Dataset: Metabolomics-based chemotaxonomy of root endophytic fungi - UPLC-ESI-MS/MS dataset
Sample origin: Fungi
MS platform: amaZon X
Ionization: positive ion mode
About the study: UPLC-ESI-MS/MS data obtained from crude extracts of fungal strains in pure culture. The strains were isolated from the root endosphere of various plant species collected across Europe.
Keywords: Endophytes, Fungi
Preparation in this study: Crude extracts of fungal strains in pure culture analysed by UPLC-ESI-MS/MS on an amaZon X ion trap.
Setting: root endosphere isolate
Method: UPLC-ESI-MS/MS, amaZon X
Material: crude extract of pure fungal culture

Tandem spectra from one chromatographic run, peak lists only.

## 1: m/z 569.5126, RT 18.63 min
Dominant (>60%): 361.8227
Minor (5-25%): 359.8284 360.7800 362.8547 378.8129 472.1454 513.1462 514.1323 545.0641 569.5147
Trace (<5%): 313.1092 457.1511 530.0126 562.6793

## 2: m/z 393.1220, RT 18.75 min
Dominant (>60%): 279.0258
Major (25-60%): 148.9553 280.0504 335.1312 369.9732 376.2471
Minor (5-25%): 134.0701 260.9265 268.1950 269.1040 281.2031 305.2305 357.0845 370.3447

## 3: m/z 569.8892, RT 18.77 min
Dominant (>60%): 361.8250
Minor (5-25%): 362.8331 457.1008 472.1614 511.6532 512.4603 513.1470 530.9802 539.5183 544.9114 547.0178 552.4777
Trace (<5%): 350.1805 510.8412

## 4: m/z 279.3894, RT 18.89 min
Dominant (>60%): 180.0114 208.0416
Minor (5-25%): 120.1119 121.0741 135.1053 145.0741 153.0893 159.0561 177.1002 182.0341 209.0486 230.0465 261.0991 262.1304

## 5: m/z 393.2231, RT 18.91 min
Dominant (>60%): 251.1416 267.1247 268.0572 281.1049 377.2151 382.2734
Major (25-60%): 266.0001 269.0673 280.0289 293.2025 349.0844 350.9297 370.0594 375.2505

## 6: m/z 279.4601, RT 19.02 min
Dominant (>60%): 180.0277
Minor (5-25%): 121.1095 131.0443 135.1425 148.0250 149.0480 149.9929 153.0021 176.9946 182.0464 204.8225 208.0489 209.0999 262.0080

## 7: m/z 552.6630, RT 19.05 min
Dominant (>60%): 364.0314 496.2098 534.3683 535.2384
Major (25-60%): 203.8668 361.8553 439.1470 455.1591 460.8654 484.9295 492.0544 493.2717 509.9905 533.3029

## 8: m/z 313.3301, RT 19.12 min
Dominant (>60%): 109.0561 123.1146 257.1984
Major (25-60%): 137.0840 145.0530 149.0927 165.1536 229.1780 285.1306 295.0218 296.0220 311.1964
Minor (5-25%): 212.0223 239.2726

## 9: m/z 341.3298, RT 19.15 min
Dominant (>60%): 322.1568
Major (25-60%): 111.1287 249.1114 277.1089 285.2123 295.1133 324.2726
Minor (5-25%): 122.8995 156.9906 165.0844 248.1743 284.1468 306.1970 312.1780

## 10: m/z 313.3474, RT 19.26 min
Dominant (>60%): 109.0843 163.1157
Major (25-60%): 119.0530 148.0710 239.1308 251.0218 256.9926 257.1881 267.7718 296.9594 306.0533
Minor (5-25%): 125.1472 173.0527 258.3028

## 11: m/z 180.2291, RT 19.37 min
Dominant (>60%): 158.8968 159.8130
Major (25-60%): 161.9594
Minor (5-25%): 149.1466 159.9078 161.0944
